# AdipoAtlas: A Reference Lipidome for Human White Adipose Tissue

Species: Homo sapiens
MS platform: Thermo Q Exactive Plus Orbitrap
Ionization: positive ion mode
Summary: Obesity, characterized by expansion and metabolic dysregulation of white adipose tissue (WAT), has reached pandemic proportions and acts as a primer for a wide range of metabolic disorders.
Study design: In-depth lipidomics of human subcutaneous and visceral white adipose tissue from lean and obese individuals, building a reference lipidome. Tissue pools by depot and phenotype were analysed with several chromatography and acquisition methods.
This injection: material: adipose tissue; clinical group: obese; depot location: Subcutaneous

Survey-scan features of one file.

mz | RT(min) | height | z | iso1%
551.424 | 12.25 | 5.0e5 | - | -
118.065 | 12.26 | 2.0e6 | - | -
377.301 | 12.26 | 7.1e5 | - | -
338.543 | 12.26 | 6.1e5 | 1 | 28
125.986 | 12.27 | 1.4e6 | - | -
321.315 | 12.28 | 4.5e6 | 1 | 23
199.189 | 12.28 | 1.8e6 | - | -
355.368 | 12.28 | 1.4e6 | 1 | 23
447.383 | 12.28 | 1.0e6 | 1 | 41
303.304 | 12.28 | 6.5e5 | - | -
339.172 | 12.28 | 5.8e5 | 1 | 30
318.228 | 12.28 | 5.8e5 | - | -
420.319 | 12.28 | 5.0e5 | - | -
141.000 | 12.29 | 3.8e6 | - | -
480.405 | 12.29 | 5.5e5 | 1 | 43
338.546 | 12.30 | 6.0e5 | - | -
228.069 | 12.30 | 5.5e5 | - | -
667.793 | 12.30 | 5.1e5 | - | -
376.297 | 12.31 | 2.5e6 | - | -
215.089 | 12.31 | 1.3e6 | - | -
433.331 | 12.32 | 5.3e5 | - | -
114.092 | 12.32 | 1.5e6 | - | -
339.335 | 12.32 | 5.5e5 | - | -
125.986 | 12.33 | 1.2e6 | - | -
338.355 | 12.34 | 2.0e6 | - | -
214.084 | 12.35 | 1.2e6 | - | -
164.013 | 12.35 | 1.0e6 | - | -
668.127 | 12.35 | 5.2e5 | - | -
118.065 | 12.36 | 2.2e6 | - | -
653.118 | 12.38 | 6.3e5 | 3 | 117
638.777 | 12.38 | 8.8e5 | - | -
617.442 | 12.38 | 5.5e5 | 2 | 65
146.980 | 12.39 | 4.7e6 | - | -
214.095 | 12.40 | 1.1e6 | 1 | 10
423.347 | 12.41 | 5.6e6 | 1 | 28
312.326 | 12.41 | 4.2e6 | 1 | 22
638.442 | 12.41 | 8.0e5 | - | -
445.329 | 12.42 | 5.3e5 | - | -
639.111 | 12.42 | 5.1e5 | - | -
125.986 | 12.43 | 1.1e6 | - | -
103.956 | 12.44 | 1.7e6 | - | -
214.084 | 12.45 | 1.1e6 | - | -
223.096 | 12.45 | 8.9e5 | - | -
470.420 | 12.45 | 5.9e5 | 1 | 35
177.055 | 12.46 | 1.6e6 | - | -
492.402 | 12.46 | 6.1e5 | 1 | 34
283.206 | 12.49 | 5.0e5 | 1 | 16
102.092 | 12.50 | 3.9e6 | - | -
445.368 | 12.50 | 2.9e6 | 1 | 33
565.404 | 12.50 | 1.5e6 | 1 | 47
624.436 | 12.50 | 5.5e5 | - | -
623.767 | 12.51 | 8.6e5 | 3 | 97
595.429 | 12.51 | 6.0e5 | 2 | 85
485.360 | 12.52 | 2.8e6 | 1 | 28
442.426 | 12.53 | 8.9e5 | 1 | 32
214.084 | 12.54 | 9.9e5 | - | -
464.408 | 12.54 | 6.7e5 | - | -
159.011 | 12.55 | 1.3e6 | - | -
424.334 | 12.55 | 5.9e5 | - | -
146.980 | 12.56 | 4.7e6 | - | -
141.000 | 12.56 | 3.9e6 | - | -
103.956 | 12.56 | 1.4e6 | - | -
214.095 | 12.56 | 8.7e5 | - | -
105.954 | 12.56 | 8.2e5 | - | -
100.076 | 12.57 | 5.7e6 | - | -
609.092 | 12.60 | 8.0e5 | 3 | 107
165.091 | 12.64 | 6.8e5 | 1 | 12
488.395 | 12.64 | 5.7e5 | 1 | 35
587.386 | 12.65 | 6.3e5 | - | -
997.580 | 12.66 | 8.2e5 | 1 | 72
981.606 | 12.66 | 7.4e5 | 1 | 62
288.922 | 12.67 | 1.8e6 | 1 | 6
976.650 | 12.67 | 1.6e6 | 1 | 70
463.378 | 12.67 | 1.1e6 | - | -
573.416 | 12.67 | 6.6e5 | 1 | 31
480.405 | 12.67 | 6.6e5 | - | -
429.373 | 12.67 | 5.0e5 | - | -
594.751 | 12.68 | 7.0e5 | 1 | 12
118.065 | 12.70 | 2.1e6 | - | -
226.951 | 12.71 | 2.8e6 | - | -
594.416 | 12.71 | 7.4e5 | - | -
158.154 | 12.72 | 7.0e5 | - | -
103.956 | 12.73 | 1.4e6 | - | -
141.000 | 12.75 | 3.7e6 | - | -
159.011 | 12.75 | 1.3e6 | - | -
214.084 | 12.75 | 1.3e6 | - | -
100.076 | 12.76 | 5.6e6 | - | -
860.594 | 12.78 | 5.5e5 | 2 | 96
177.055 | 12.79 | 1.6e6 | - | -
551.403 | 12.79 | 7.2e5 | 1 | 23
184.073 | 12.83 | 8.9e5 | - | -
146.980 | 12.84 | 4.4e6 | - | -
103.956 | 12.84 | 1.5e6 | - | -
160.023 | 12.84 | 5.7e5 | 1 | 10
669.494 | 12.87 | 4.9e6 | 1 | 39
838.580 | 12.87 | 7.8e5 | 2 | 86
146.980 | 12.88 | 4.0e6 | - | -
737.481 | 12.89 | 1.0e6 | 1 | 39
685.468 | 12.89 | 5.2e5 | 1 | 38
103.956 | 12.90 | 1.4e6 | - | -
184.073 | 12.90 | 1.2e6 | 1 | 7
214.095 | 12.90 | 1.0e6 | - | -
461.399 | 12.91 | 7.8e5 | 1 | 38
817.069 | 12.91 | 7.4e5 | - | -
844.518 | 12.91 | 5.8e5 | 1 | 45
806.562 | 12.92 | 4.7e6 | 1 | 46
146.980 | 12.92 | 4.7e6 | - | -
159.011 | 12.93 | 1.2e6 | - | -
223.096 | 12.94 | 9.0e5 | - | -
816.567 | 12.96 | 8.3e5 | 1 | 51
101.080 | 12.96 | 6.6e5 | - | -
529.390 | 12.96 | 5.4e5 | 2 | 67
429.373 | 12.98 | 8.2e5 | - | -
366.373 | 12.99 | 2.1e6 | 1 | 25
419.352 | 12.99 | 1.9e6 | 1 | 35
177.055 | 13.02 | 1.6e6 | - | -
103.956 | 13.02 | 1.4e6 | - | -
214.084 | 13.02 | 1.2e6 | - | -
146.980 | 13.03 | 4.9e6 | - | -
794.554 | 13.06 | 7.7e5 | 2 | 93
673.528 | 13.06 | 6.4e5 | 1 | 40
141.000 | 13.09 | 4.1e6 | - | -
223.096 | 13.09 | 8.2e5 | - | -
773.043 | 13.11 | 6.2e5 | 2 | 57
223.096 | 13.13 | 8.7e5 | - | -
405.303 | 13.15 | 7.2e5 | - | -
177.055 | 13.16 | 1.6e6 | - | -
103.956 | 13.18 | 1.4e6 | - | -
164.921 | 13.18 | 7.7e5 | - | -
772.541 | 13.19 | 7.4e5 | - | -
214.085 | 13.21 | 1.2e6 | - | -
141.000 | 13.22 | 4.1e6 | - | -
159.011 | 13.23 | 1.4e6 | - | -
750.528 | 13.23 | 6.8e5 | 2 | 104
352.357 | 13.23 | 5.0e5 | - | -
103.956 | 13.24 | 1.5e6 | - | -
177.055 | 13.25 | 1.7e6 | - | -
102.092 | 13.26 | 3.6e6 | - | -
223.096 | 13.26 | 8.6e5 | - | -
683.469 | 13.30 | 8.9e5 | - | -
165.091 | 13.30 | 6.2e5 | - | -
103.956 | 13.32 | 1.6e6 | - | -
682.465 | 13.34 | 1.9e6 | - | -
626.499 | 13.34 | 1.7e6 | 1 | 42
728.515 | 13.34 | 6.0e5 | - | -
125.986 | 13.34 | 1.0e6 | - | -
492.441 | 13.35 | 1.7e6 | 1 | 37
485.339 | 13.35 | 1.3e6 | 1 | 31
223.096 | 13.35 | 8.6e5 | - | -
461.399 | 13.35 | 6.0e5 | - | -
165.091 | 13.36 | 8.3e5 | 1 | 11
471.372 | 13.36 | 8.1e5 | - | -
103.956 | 13.39 | 1.5e6 | - | -
214.084 | 13.39 | 1.4e6 | - | -
164.013 | 13.41 | 1.0e6 | 1 | 7
431.352 | 13.44 | 2.2e6 | 1 | 31
177.055 | 13.45 | 1.7e6 | - | -
146.980 | 13.46 | 4.9e6 | - | -
103.956 | 13.46 | 1.5e6 | - | -
215.089 | 13.46 | 1.3e6 | - | -
214.095 | 13.46 | 1.2e6 | - | -
118.065 | 13.47 | 2.2e6 | - | -
214.084 | 13.47 | 1.3e6 | - | -
214.083 | 13.48 | 6.4e5 | - | -
356.909 | 13.49 | 6.4e5 | - | -
149.023 | 13.51 | 1.8e6 | - | -
105.954 | 13.51 | 7.2e5 | - | -
141.000 | 13.52 | 4.4e6 | - | -
177.055 | 13.52 | 1.7e6 | - | -
159.011 | 13.53 | 1.3e6 | - | -
125.986 | 13.53 | 9.7e5 | - | -
670.467 | 13.56 | 7.5e5 | 1 | 44
125.986 | 13.58 | 1.0e6 | - | -
216.923 | 13.59 | 8.4e5 | - | -
447.383 | 13.60 | 2.5e6 | 1 | 31
489.442 | 13.60 | 1.4e6 | 1 | 33
159.011 | 13.60 | 1.3e6 | - | -
511.424 | 13.60 | 6.3e5 | - | -
424.897 | 13.62 | 5.7e5 | - | -
220.935 | 13.67 | 1.1e6 | - | -
103.956 | 13.68 | 1.6e6 | - | -
223.096 | 13.68 | 8.9e5 | - | -
419.319 | 13.69 | 1.5e6 | 1 | 26
441.301 | 13.69 | 7.0e5 | 1 | 32
216.923 | 13.70 | 8.3e5 | - | -
158.964 | 13.72 | 7.7e5 | - | -
114.092 | 13.74 | 1.4e6 | - | -
214.095 | 13.74 | 1.1e6 | - | -
214.084 | 13.74 | 1.1e6 | - | -
223.096 | 13.74 | 9.0e5 | - | -
216.923 | 13.76 | 8.2e5 | - | -
599.428 | 13.81 | 4.9e5 | 1 | 40
433.365 | 13.82 | 7.2e5 | 1 | 32
411.383 | 13.82 | 6.9e5 | 1 | 34
214.085 | 13.84 | 1.2e6 | - | -
223.096 | 13.84 | 9.2e5 | - | -
214.095 | 13.85 | 1.3e6 | - | -
141.000 | 13.85 | 4.2e6 | - | -
103.956 | 13.85 | 1.5e6 | - | -
236.071 | 13.85 | 7.5e5 | 1 | 14
146.980 | 13.86 | 4.7e6 | - | -
214.084 | 13.86 | 1.3e6 | - | -
177.055 | 13.91 | 1.8e6 | - | -
103.956 | 13.91 | 1.5e6 | - | -
223.096 | 13.91 | 8.7e5 | - | -
214.084 | 13.91 | 1.3e6 | - | -
141.000 | 13.94 | 4.1e6 | - | -
159.011 | 13.94 | 1.5e6 | - | -
425.339 | 13.94 | 5.9e5 | - | -
149.023 | 13.98 | 1.8e6 | - | -
223.096 | 14.01 | 8.3e5 | - | -
214.095 | 14.04 | 1.0e6 | - | -
146.980 | 14.05 | 4.6e6 | - | -
164.013 | 14.05 | 9.9e5 | - | -
121.966 | 14.06 | 8.2e5 | - | -
223.096 | 14.09 | 8.7e5 | - | -
395.331 | 14.10 | 1.3e6 | 1 | 30
214.085 | 14.10 | 1.2e6 | - | -
214.095 | 14.11 | 1.3e6 | - | -
160.023 | 14.11 | 6.7e5 | - | -
146.980 | 14.11 | 4.8e6 | - | -
141.000 | 14.11 | 4.4e6 | - | -
226.951 | 14.12 | 3.0e6 | 1 | 4
445.368 | 14.14 | 1.2e6 | 1 | 35
487.376 | 14.16 | 5.0e6 | 1 | 35
503.350 | 14.16 | 1.4e6 | 1 | 32
510.452 | 14.16 | 1.1e6 | - | -
388.355 | 14.16 | 9.6e5 | - | -
102.092 | 14.17 | 3.7e6 | - | -
419.352 | 14.17 | 3.2e6 | 1 | 30
401.341 | 14.17 | 1.6e6 | 1 | 26
436.379 | 14.17 | 5.2e5 | 1 | 26
125.986 | 14.21 | 1.1e6 | - | -
223.096 | 14.23 | 8.8e5 | - | -
216.923 | 14.23 | 8.2e5 | - | -
164.921 | 14.24 | 8.9e5 | - | -
158.964 | 14.24 | 7.5e5 | - | -
121.966 | 14.25 | 7.6e5 | - | -
232.120 | 14.26 | 9.1e5 | - | -
516.426 | 14.29 | 5.8e5 | - | -
146.980 | 14.30 | 4.5e6 | - | -
177.055 | 14.30 | 1.9e6 | - | -
141.000 | 14.33 | 4.3e6 | - | -
447.383 | 14.34 | 1.2e6 | - | -
118.065 | 14.36 | 2.2e6 | - | -
223.096 | 14.36 | 9.9e5 | - | -
159.011 | 14.38 | 1.6e6 | - | -
985.888 | 14.41 | 3.7e6 | 1 | 65
164.013 | 14.41 | 1.0e6 | - | -
572.426 | 14.41 | 5.1e5 | 1 | 30
520.413 | 14.42 | 3.5e6 | 1 | 36
118.065 | 14.43 | 2.0e6 | - | -
146.980 | 14.45 | 4.3e6 | - | -
103.956 | 14.46 | 1.5e6 | - | -
223.096 | 14.47 | 9.3e5 | - | -
214.095 | 14.49 | 1.2e6 | - | -
214.085 | 14.49 | 1.1e6 | - | -
141.000 | 14.50 | 4.3e6 | - | -
214.084 | 14.52 | 1.3e6 | - | -
177.055 | 14.53 | 1.7e6 | - | -
462.361 | 14.54 | 6.9e5 | 1 | 32
184.073 | 14.55 | 5.7e5 | - | -
159.011 | 14.55 | 1.5e6 | - | -
428.365 | 14.56 | 1.5e6 | - | -
530.454 | 14.56 | 5.9e5 | 1 | 33
114.092 | 14.57 | 1.3e6 | - | -
177.055 | 14.59 | 1.7e6 | - | -
165.091 | 14.59 | 6.4e5 | 1 | 11
103.956 | 14.60 | 1.3e6 | - | -
223.096 | 14.60 | 9.2e5 | - | -
214.084 | 14.61 | 1.4e6 | - | -
166.011 | 14.62 | 5.0e5 | - | -
214.084 | 14.62 | 9.9e5 | - | -
100.076 | 14.63 | 5.6e6 | - | -
184.073 | 14.64 | 1.4e6 | - | -
765.513 | 14.65 | 1.6e6 | 1 | 44
383.331 | 14.65 | 1.5e6 | 1 | 32
713.499 | 14.65 | 5.7e5 | 1 | 41
177.055 | 14.68 | 1.8e6 | - | -
125.986 | 14.68 | 9.5e5 | - | -
184.073 | 14.68 | 1.3e6 | - | -
141.000 | 14.72 | 4.1e6 | - | -
118.065 | 14.72 | 2.1e6 | - | -
159.011 | 14.73 | 1.4e6 | - | -
223.096 | 14.74 | 8.8e5 | - | -
184.073 | 14.76 | 2.2e6 | - | -
146.980 | 14.80 | 4.1e6 | - | -
483.647 | 14.80 | 5.4e5 | 1 | 18
184.073 | 14.81 | 2.8e6 | 1 | 5
791.528 | 14.81 | 2.5e6 | 1 | 45
177.055 | 14.81 | 1.8e6 | - | -
149.023 | 14.81 | 1.7e6 | - | -
678.506 | 14.81 | 8.4e5 | 1 | 39
854.569 | 14.81 | 6.1e5 | 1 | 53
104.107 | 14.81 | 5.6e5 | - | -
739.515 | 14.81 | 1.4e6 | 1 | 41
159.011 | 14.83 | 1.4e6 | - | -
214.084 | 14.83 | 1.4e6 | - | -
177.055 | 14.85 | 1.6e6 | - | -
724.042 | 14.85 | 5.0e5 | - | -
141.000 | 14.86 | 4.4e6 | - | -
215.089 | 14.86 | 1.4e6 | - | -
103.956 | 14.86 | 1.3e6 | - | -
214.095 | 14.86 | 1.1e6 | - | -
214.085 | 14.87 | 1.2e6 | - | -
146.980 | 14.87 | 4.4e6 | - | -
637.519 | 14.87 | 5.3e5 | 1 | 54
114.092 | 14.89 | 1.4e6 | - | -
159.011 | 14.91 | 1.5e6 | - | -
214.095 | 14.92 | 1.1e6 | 1 | 10
114.092 | 14.94 | 1.3e6 | - | -
118.065 | 14.96 | 2.1e6 | - | -
705.525 | 14.96 | 8.5e5 | - | -
214.084 | 14.98 | 1.4e6 | - | -
989.919 | 14.99 | 4.2e6 | - | -
522.428 | 14.99 | 3.5e6 | 1 | 29
184.073 | 14.99 | 1.0e6 | - | -
991.925 | 14.99 | 9.5e5 | 1 | 24
530.442 | 14.99 | 8.0e5 | - | -
103.956 | 15.01 | 1.4e6 | - | -
214.085 | 15.01 | 1.4e6 | - | -
160.023 | 15.01 | 6.3e5 | - | -
146.980 | 15.04 | 4.3e6 | - | -
102.092 | 15.04 | 3.4e6 | - | -
990.922 | 15.04 | 3.0e6 | - | -
704.522 | 15.04 | 2.0e6 | - | -
754.538 | 15.04 | 1.6e6 | - | -
184.073 | 15.04 | 7.9e5 | - | -
223.096 | 15.05 | 9.8e5 | - | -
118.065 | 15.07 | 2.1e6 | - | -
214.095 | 15.07 | 1.4e6 | - | -
214.084 | 15.08 | 1.2e6 | - | -
159.011 | 15.09 | 1.6e6 | - | -
755.541 | 15.09 | 7.2e5 | - | -
177.055 | 15.11 | 1.9e6 | - | -
109.065 | 15.13 | 6.1e5 | - | -
146.980 | 15.13 | 4.3e6 | - | -
469.365 | 15.13 | 4.1e6 | 1 | 32
407.328 | 15.14 | 1.3e6 | 1 | 25
103.956 | 15.15 | 1.4e6 | - | -
177.055 | 15.16 | 1.8e6 | - | -
430.404 | 15.16 | 6.5e5 | 1 | 35
445.367 | 15.16 | 6.0e5 | 1 | 45
698.498 | 15.16 | 5.1e5 | - | -
830.569 | 15.17 | 1.7e6 | 1 | 51
214.085 | 15.17 | 9.5e5 | - | -
438.347 | 15.19 | 3.9e6 | 1 | 31
415.357 | 15.19 | 1.5e6 | - | -
214.084 | 15.21 | 1.6e6 | - | -
103.956 | 15.21 | 1.3e6 | - | -
416.365 | 15.23 | 4.5e6 | 1 | 33
621.524 | 15.23 | 1.2e6 | 1 | 42
454.321 | 15.23 | 9.8e5 | - | -
661.516 | 15.23 | 8.2e5 | 1 | 44
223.096 | 15.24 | 8.9e5 | - | -
730.538 | 15.26 | 5.2e6 | 1 | 46
146.980 | 15.26 | 4.4e6 | - | -
164.921 | 15.26 | 6.5e5 | - | -
218.129 | 15.27 | 1.5e6 | - | -
125.986 | 15.27 | 9.5e5 | - | -
677.559 | 15.29 | 8.4e5 | 1 | 37
102.092 | 15.31 | 3.7e6 | - | -
218.129 | 15.31 | 2.8e6 | - | -
159.030 | 15.31 | 7.8e5 | - | -
212.074 | 15.32 | 2.0e6 | - | -
141.000 | 15.33 | 4.6e6 | - | -
146.980 | 15.33 | 4.2e6 | - | -
103.956 | 15.33 | 1.4e6 | - | -
223.096 | 15.34 | 8.9e5 | - | -
214.084 | 15.35 | 1.2e6 | - | -
177.055 | 15.36 | 1.9e6 | - | -
646.494 | 15.36 | 5.7e5 | - | -
146.980 | 15.38 | 4.2e6 | - | -
141.000 | 15.38 | 4.4e6 | - | -
149.023 | 15.38 | 1.9e6 | - | -
752.520 | 15.39 | 5.3e5 | - | -
218.129 | 15.40 | 4.3e6 | 1 | 13
223.096 | 15.40 | 9.7e5 | - | -
214.084 | 15.43 | 1.4e6 | - | -
214.085 | 15.43 | 8.9e5 | - | -
141.000 | 15.44 | 4.2e6 | - | -
184.073 | 15.45 | 8.9e5 | - | -
711.541 | 15.47 | 3.8e6 | 1 | 44
778.535 | 15.47 | 1.2e6 | 1 | 22
828.551 | 15.47 | 1.0e6 | 1 | 56
507.402 | 15.48 | 1.7e6 | 1 | 33
467.409 | 15.48 | 6.8e5 | 1 | 29
846.522 | 15.48 | 6.3e5 | - | -
808.575 | 15.50 | 8.7e5 | - | -
523.376 | 15.50 | 5.0e5 | 1 | 32
779.526 | 15.51 | 7.5e5 | - | -
159.011 | 15.53 | 1.6e6 | - | -
103.956 | 15.53 | 9.8e5 | - | -
223.096 | 15.56 | 9.4e5 | - | -
118.065 | 15.57 | 2.0e6 | - | -
214.084 | 15.57 | 1.3e6 | - | -
782.558 | 15.58 | 6.5e5 | - | -
493.425 | 15.59 | 7.9e5 | - | -
533.418 | 15.60 | 3.0e6 | 1 | 37
528.462 | 15.60 | 1.0e6 | - | -
